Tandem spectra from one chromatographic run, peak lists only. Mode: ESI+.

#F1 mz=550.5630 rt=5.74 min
strong (>30%): 133.086 177.112 144.078 166.089 124.079 102.067 146.094 218.101
medium (5-30%): 210.113 167.091 178.115 137.063 221.135 349.182

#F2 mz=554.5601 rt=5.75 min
strong (>30%): 133.085 144.076 177.110 102.066 124.080 166.086 221.135 146.092 277.094
medium (5-30%): 233.067 481.267 254.140 196.084 551.313

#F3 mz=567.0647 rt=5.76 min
strong (>30%): 567.056 166.091 177.111 565.307 133.085 144.076 565.554
medium (5-30%): 146.093 525.291 210.117 375.194 188.102 182.057 149.083

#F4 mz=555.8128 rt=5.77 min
strong (>30%): 133.085 555.812 177.112 102.067 144.074
medium (5-30%): 124.080 221.139 196.085 155.098 277.094 554.298 393.195 507.285 146.092

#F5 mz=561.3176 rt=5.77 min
strong (>30%): 133.086 144.074 177.110 124.080 102.066 166.088
medium (5-30%): 146.094 221.138 525.290 189.041 188.104 309.190 233.068 437.238

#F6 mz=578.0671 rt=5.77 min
strong (>30%): 578.069 576.565 133.085 166.087 144.074 576.307 177.110
medium (5-30%): 146.094 102.067 218.102 188.104 174.071 575.048 233.066

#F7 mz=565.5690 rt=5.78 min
strong (>30%): 177.112 102.067 124.080 133.085 146.092 233.069 166.090 144.076 155.097 210.115 277.092
medium (5-30%): 193.110 227.085 525.281

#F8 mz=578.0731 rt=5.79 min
strong (>30%): 578.071 177.110 576.313 133.086 576.563 144.076 166.088 124.078
medium (5-30%): 569.319 233.067 196.087 349.184 168.105 218.097

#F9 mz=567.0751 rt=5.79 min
strong (>30%): 133.085 124.081 177.110 166.088 102.067 565.555 155.100 221.135 144.075
medium (5-30%): 188.104 159.102 525.283 565.303 196.086

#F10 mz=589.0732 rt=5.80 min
strong (>30%): 589.076 587.571 587.322 144.077 133.087 166.088 177.111
medium (5-30%): 284.132 124.081 174.069 233.067 262.124 102.070 152.059

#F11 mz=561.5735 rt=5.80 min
strong (>30%): 177.111 133.086 102.069 393.213 221.136 166.089 131.068 196.084
medium (5-30%): 178.119 188.105 254.141 139.029 125.083 144.076

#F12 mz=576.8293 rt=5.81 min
strong (>30%): 133.085 177.110 166.087 102.067 124.080 146.095
medium (5-30%): 144.074 188.102 221.134 175.093 155.100 164.095 393.202 574.810

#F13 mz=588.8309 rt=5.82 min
strong (>30%): 133.086 588.825 144.075 177.112 166.087
medium (5-30%): 188.100 587.325 131.060 102.066 174.070 134.091 221.141 349.176 262.122

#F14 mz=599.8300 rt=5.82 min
strong (>30%): 599.829 598.325 133.085 166.088 177.112
medium (5-30%): 144.077 188.100 210.114 277.089 251.082 174.069 139.053 175.081 146.095

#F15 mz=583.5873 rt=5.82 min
strong (>30%): 133.085 144.075 177.113
medium (5-30%): 102.067 124.081 437.238 146.094 188.100 262.124 277.097 481.260 525.273 393.208 166.091

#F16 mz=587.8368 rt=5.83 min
strong (>30%): 133.085 177.111 146.093 124.080 102.066 144.078 188.101
medium (5-30%): 166.089 221.132 196.084 262.124 481.258 210.114 175.096

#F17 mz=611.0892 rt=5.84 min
strong (>30%): 611.089 609.586
medium (5-30%): 133.086 166.088 177.110 609.337 144.076 188.101 481.257 210.116 124.080 205.075 137.062 221.139

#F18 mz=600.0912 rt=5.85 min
strong (>30%): 133.085 177.111 144.074 124.081
medium (5-30%): 166.088 598.330 188.102 102.067 569.314 111.044 134.090 146.096 254.147 437.232

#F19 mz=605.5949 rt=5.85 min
strong (>30%): 177.111 133.086 144.077 188.100 166.089 124.079 102.068 276.151 221.135 161.060
medium (5-30%): 525.290 152.058 146.094 210.112

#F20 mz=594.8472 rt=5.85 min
strong (>30%): 177.111 133.085 144.074 124.080 146.093 166.089 210.112 188.101
medium (5-30%): 174.075 131.065 375.197 137.058 175.089 102.066

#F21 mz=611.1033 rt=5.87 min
strong (>30%): 133.086 177.112 124.079 102.068
medium (5-30%): 146.094 144.077 188.103 166.089 155.096 609.582 221.138 210.115 174.070 168.109

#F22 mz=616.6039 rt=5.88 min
strong (>30%): 177.111 133.085 166.089 144.075 146.093 124.080
medium (5-30%): 102.067 155.098 188.101 221.139 525.289 207.054 222.137 613.330

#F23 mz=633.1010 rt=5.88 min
strong (>30%): 633.104 133.085 144.075 166.089
medium (5-30%): 188.100 631.599 631.348 177.111 134.086 210.112 221.140 124.082 175.088 138.029

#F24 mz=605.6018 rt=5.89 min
strong (>30%): 133.086 144.076 177.110 102.067 166.087 124.079 265.160 210.108
medium (5-30%): 146.090 221.136 131.063 525.281 155.098 570.310

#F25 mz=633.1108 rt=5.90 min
strong (>30%): 177.111 133.085 102.067 144.075 166.090 124.079 146.095
medium (5-30%): 631.342 210.117 190.119 221.137 222.144 525.287 199.124

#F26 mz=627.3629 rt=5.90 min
strong (>30%): 133.085 177.112 102.067 124.079 144.076 166.088
medium (5-30%): 188.103 221.138 210.117 137.062 232.130 131.056 419.223 233.070

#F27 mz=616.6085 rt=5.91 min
strong (>30%): 133.085 177.111 166.089 144.074 102.068 188.102 134.087
medium (5-30%): 613.336 124.078 131.070 146.092 137.064 174.073 287.143

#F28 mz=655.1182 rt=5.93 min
strong (>30%): 655.113 133.085 177.112 166.088 144.077
medium (5-30%): 210.115 146.092 221.138 653.609 124.079 188.102 102.066 174.075 155.096

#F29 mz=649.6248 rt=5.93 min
strong (>30%): 133.085 177.111 144.075 166.089 124.080 221.137 102.068
medium (5-30%): 146.093 188.101 131.063 190.117 232.128 613.341 419.231

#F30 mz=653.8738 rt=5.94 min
strong (>30%): 133.085 177.111 102.067 144.076 146.093 124.081 155.098 166.088 188.100
medium (5-30%): 168.105 265.166 221.136 210.112 117.089

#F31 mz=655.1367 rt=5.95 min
strong (>30%): 133.085 177.111 124.080 144.076 102.067 146.093
medium (5-30%): 155.098 166.088 168.106 653.361 188.101 221.137 174.074 232.126

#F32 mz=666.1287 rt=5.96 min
strong (>30%): 133.086 666.121 177.111 124.080 144.075 102.067 146.093
medium (5-30%): 155.098 188.100 221.136 166.089 664.616 232.129 210.114

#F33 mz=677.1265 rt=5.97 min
strong (>30%): 677.127 133.085 177.110 144.077 188.101 146.092
medium (5-30%): 124.081 102.067 166.089 210.114 221.138 675.620 675.371 155.098

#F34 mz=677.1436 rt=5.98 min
strong (>30%): 133.085 177.110 124.081
medium (5-30%): 102.067 146.092 166.088 144.075 155.098 221.136 675.618 188.100 168.105 675.370 178.114

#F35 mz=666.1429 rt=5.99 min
strong (>30%): 133.085 177.111 102.066 124.080 144.075
medium (5-30%): 166.089 146.093 155.098 196.086 188.100 664.614 210.114 221.135 254.137

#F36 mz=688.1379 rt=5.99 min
strong (>30%): 133.086 688.135 177.111 146.093 124.080 102.067 166.089
medium (5-30%): 221.137 155.097 144.076 188.104 686.627 199.124 210.115

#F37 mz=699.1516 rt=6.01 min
strong (>30%): 133.086 177.111 146.093 124.080 102.067
medium (5-30%): 144.075 166.089 221.137 155.097 188.103 697.636 697.391 210.114 265.164

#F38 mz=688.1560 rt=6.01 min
strong (>30%): 133.086 177.112 146.092 102.068 124.080 144.076
medium (5-30%): 166.089 155.098 221.135 686.386 686.622 210.116 188.101 196.085

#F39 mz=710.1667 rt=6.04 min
strong (>30%): 133.085 177.111 102.067
medium (5-30%): 146.094 124.080 188.102 144.076 221.135 166.089 708.389 168.106 708.645 155.098 210.114

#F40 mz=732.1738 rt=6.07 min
strong (>30%): 133.085 177.111 102.067 124.080
medium (5-30%): 221.135 144.076 155.099 166.088 146.093 188.101 210.115 730.660 168.107 131.069

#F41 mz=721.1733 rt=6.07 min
strong (>30%): 133.085 177.111 102.067 146.092 166.088
medium (5-30%): 124.079 221.134 144.076 188.103 134.088 719.399 168.108 719.656 155.099

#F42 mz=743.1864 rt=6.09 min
strong (>30%): 133.085 177.111 102.067 124.080 144.076
medium (5-30%): 146.094 166.089 221.136 188.100 155.098 741.662 117.090 168.106 210.115

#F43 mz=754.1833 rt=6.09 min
strong (>30%): 754.175 133.085 177.111 124.080
medium (5-30%): 102.067 144.076 146.093 155.097 166.089 188.102 221.138 752.670 168.104 752.415

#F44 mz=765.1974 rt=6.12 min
strong (>30%): 133.085 177.112 124.080 102.068 146.092
medium (5-30%): 144.076 155.098 763.673 166.089 221.138 188.102 168.105 178.116 763.426

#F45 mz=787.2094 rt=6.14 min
strong (>30%): 133.085 177.111 124.080 144.075 102.067 188.102
medium (5-30%): 221.137 166.088 155.098 146.093 785.689 210.113 168.105 199.123

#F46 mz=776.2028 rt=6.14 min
strong (>30%): 133.085 177.111 166.089 102.067 221.136 146.093 124.080 188.102
medium (5-30%): 144.075 155.098 254.141 774.679 117.089 175.093

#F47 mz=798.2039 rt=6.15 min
strong (>30%): 133.085 798.198 177.111 144.076
medium (5-30%): 124.079 146.092 221.137 102.067 155.098 210.115 188.102 166.088 796.691 168.106

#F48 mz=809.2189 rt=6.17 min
strong (>30%): 133.085 177.111 124.080 166.088
medium (5-30%): 102.067 144.076 146.093 155.099 807.706 210.114 168.105 221.137 188.102 807.453

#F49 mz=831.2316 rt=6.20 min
strong (>30%): 133.086 177.111 124.079 146.093 166.089 102.066 144.075
medium (5-30%): 829.715 155.097 221.137 188.101 175.094 210.113 199.122

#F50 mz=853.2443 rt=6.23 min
strong (>30%): 853.232 133.085 177.111 144.076 102.067
medium (5-30%): 124.080 146.092 221.136 188.102 851.724 155.097 166.088 210.113 254.140

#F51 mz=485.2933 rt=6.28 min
strong (>30%): 133.086 177.112 196.082 174.072 102.069 218.098 233.072 144.073 124.080
medium (5-30%): 145.015 207.056 152.057 482.248 205.077

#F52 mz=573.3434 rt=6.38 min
strong (>30%): 133.086 177.111 102.067 124.080 166.088 146.092
medium (5-30%): 144.076 188.102 168.105 155.097 525.282 196.085 233.070 569.317

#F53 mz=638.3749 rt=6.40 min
strong (>30%): 133.085 177.112 102.067 124.080 144.076 166.089
medium (5-30%): 146.093 188.100 210.116 232.127 221.136 168.105 155.096 233.072

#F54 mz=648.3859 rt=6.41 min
strong (>30%): 133.085 177.111 102.067 124.080 146.092
medium (5-30%): 144.077 166.089 188.101 221.137 155.098 168.106 134.089 175.091 210.114

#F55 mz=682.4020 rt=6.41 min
strong (>30%): 133.086 177.111 166.089 124.080 102.067
medium (5-30%): 144.075 146.092 188.102 221.135 210.115 168.107 679.547 679.380 155.097

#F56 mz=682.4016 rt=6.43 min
strong (>30%): 133.085 177.111 166.089 102.068 124.080 146.092 188.102
medium (5-30%): 144.076 155.098 168.106 210.114 287.145 331.168 232.127

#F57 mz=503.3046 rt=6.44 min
strong (>30%): 133.086 102.067 177.111 174.071 152.058 196.086 189.042 144.074
medium (5-30%): 233.069 277.094 131.057 251.079 124.077 218.098

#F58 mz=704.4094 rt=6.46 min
strong (>30%): 177.112 133.085 144.076 166.087 124.080 102.067 701.387
medium (5-30%): 117.091 210.115 188.101 146.094 437.239 265.142 174.073

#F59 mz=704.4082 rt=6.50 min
strong (>30%): 133.085 177.111 144.077 124.079 166.089 146.092 188.101 221.135 210.118
medium (5-30%): 644.003 701.394 178.113 569.311 131.064

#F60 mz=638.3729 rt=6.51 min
strong (>30%): 133.085 177.112 124.080 102.067 144.075 146.091 166.087 188.102 196.083
medium (5-30%): 232.129 210.115 178.115 155.097 635.184

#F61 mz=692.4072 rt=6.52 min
strong (>30%): 133.085 177.111 144.076 188.101 124.078 210.114 102.067 146.092
medium (5-30%): 166.089 155.098 232.124 437.237 235.789 245.137

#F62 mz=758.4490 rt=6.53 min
strong (>30%): 133.085 166.093 196.087 144.078 210.111 146.089 188.099 131.070
medium (5-30%): 177.110 279.816 102.067 254.130 178.117 129.104

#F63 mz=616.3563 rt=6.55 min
strong (>30%): 133.085 177.111 102.067 144.076 166.088 124.079
medium (5-30%): 188.102 146.093 210.114 233.068 155.098 613.341 149.082 232.126

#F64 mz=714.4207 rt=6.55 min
strong (>30%): 133.085 177.110 166.087 188.101 144.077 124.082 210.115
medium (5-30%): 159.102 146.091 419.221 175.100 115.077 102.067 284.135

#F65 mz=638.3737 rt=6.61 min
strong (>30%): 133.086 177.110 166.088 144.075 124.080
medium (5-30%): 232.134 113.056 210.116 349.188 218.099 102.068 188.101 137.061 277.094

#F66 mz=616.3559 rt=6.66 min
strong (>30%): 133.084 124.081 102.067 144.075 166.088 178.111 188.101 233.074
medium (5-30%): 221.139 569.312 131.058 210.110 175.086 177.114

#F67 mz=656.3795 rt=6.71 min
strong (>30%): 124.081 177.110 102.065 133.085 144.073
medium (5-30%): 131.070 262.124 188.102 243.135 527.288 631.186 263.931 245.078 642.693

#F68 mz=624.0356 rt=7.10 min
strong (>30%): 622.029
medium (5-30%): 540.006 477.988
weak (<5%): 558.014

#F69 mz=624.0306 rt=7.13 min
strong (>30%): 622.030
medium (5-30%): 540.005 477.988
weak (<5%): 558.013

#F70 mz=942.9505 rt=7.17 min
strong (>30%): 129.100 716.458 120.081 824.008 259.102 356.142 187.108 216.096 823.517 717.429 716.945 698.722 889.030 205.098

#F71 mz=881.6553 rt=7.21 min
strong (>30%): 120.080 129.101 187.069 716.945 824.018 205.104 216.098
medium (5-30%): 630.422 824.508 356.140 590.334 659.899 823.513 197.125

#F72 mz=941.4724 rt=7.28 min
strong (>30%): 120.079 129.101 216.097 170.089 187.142 187.069 716.449
medium (5-30%): 231.096 772.977 716.947 259.104 823.501 824.006 840.394

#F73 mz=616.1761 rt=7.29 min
strong (>30%): 616.173 557.162
medium (5-30%): 558.165 498.148 555.158 393.968 449.736 478.241 219.116 614.168 136.921 560.272 323.855 330.920

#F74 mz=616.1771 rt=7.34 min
strong (>30%): 616.177 557.166
medium (5-30%): 558.166 614.181 559.170
weak (<5%): 463.991 499.163 544.152 556.825 315.161 556.173 411.894 498.141 144.075

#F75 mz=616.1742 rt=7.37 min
strong (>30%): 616.175 557.161
medium (5-30%): 558.162 614.171 489.158
weak (<5%): 482.451 601.137 222.787 559.164 438.338 146.096 133.082 555.160 210.110

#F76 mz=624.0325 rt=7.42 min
strong (>30%): 622.029
medium (5-30%): 540.006 558.017 477.988

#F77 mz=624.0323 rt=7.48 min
strong (>30%): 622.029
medium (5-30%): 540.006 558.015 477.987

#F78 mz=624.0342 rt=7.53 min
strong (>30%): 622.029
medium (5-30%): 540.004 477.989 558.012

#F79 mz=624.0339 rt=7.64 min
strong (>30%): 622.029
medium (5-30%): 540.006 477.990 558.015

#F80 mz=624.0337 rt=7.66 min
strong (>30%): 622.029
medium (5-30%): 540.006 477.990

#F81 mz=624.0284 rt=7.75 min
strong (>30%): 622.028
medium (5-30%): 540.005

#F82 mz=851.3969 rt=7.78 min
strong (>30%): 437.192 438.191
medium (5-30%): 120.077 260.136 261.139 439.199 230.078 244.118 252.131 199.075 799.392 672.357 632.332 169.102

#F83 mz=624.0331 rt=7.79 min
strong (>30%): 622.029
medium (5-30%): 540.006
weak (<5%): 477.987 475.992

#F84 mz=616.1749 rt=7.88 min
strong (>30%): 616.173 557.167
medium (5-30%): 339.212 402.976 221.002 483.934 594.306 133.084 367.451 472.860 558.149 414.941 496.128 282.084

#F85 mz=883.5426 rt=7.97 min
strong (>30%): 120.079 129.102
medium (5-30%): 259.114 707.909 204.081 231.096 195.089 132.079 292.131 216.098 254.152 186.126 241.082 695.360

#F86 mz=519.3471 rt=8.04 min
strong (>30%): 519.351
medium (5-30%): 184.072 210.994 501.315 403.371 234.161 413.879 375.448 410.477 127.013 304.977 375.390 125.001 287.006

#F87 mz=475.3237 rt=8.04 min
strong (>30%): 475.322
medium (5-30%): 363.061 179.991 341.904 334.904 315.062 297.018 299.369 414.134 304.937 392.848 348.850 432.970 416.779

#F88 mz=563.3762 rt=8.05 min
strong (>30%): 563.374
medium (5-30%): 419.653 431.311 524.937 442.950 437.929 444.894 461.191 439.906 474.579 483.745 348.924 244.938 311.904

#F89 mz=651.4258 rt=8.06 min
strong (>30%): 651.429
medium (5-30%): 239.090 485.910 535.767 197.125 390.051 404.892 409.869 559.924 351.196 497.397 379.124 354.830 532.276

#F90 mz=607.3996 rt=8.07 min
strong (>30%): 607.401
medium (5-30%): 476.754 173.058 390.021 348.422 395.029 146.089 466.932 286.699 347.884 424.949 499.516 166.085 277.060

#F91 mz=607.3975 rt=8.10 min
strong (>30%): 607.397
medium (5-30%): 110.070 498.014 214.110 402.892 223.953 487.565 476.719 125.952 462.907 451.853 514.244 471.865 371.030

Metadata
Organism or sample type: Homo sapiens
Instrument: maXis
Material: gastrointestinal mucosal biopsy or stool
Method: aqueous extract, maXis
Project: Human dataset
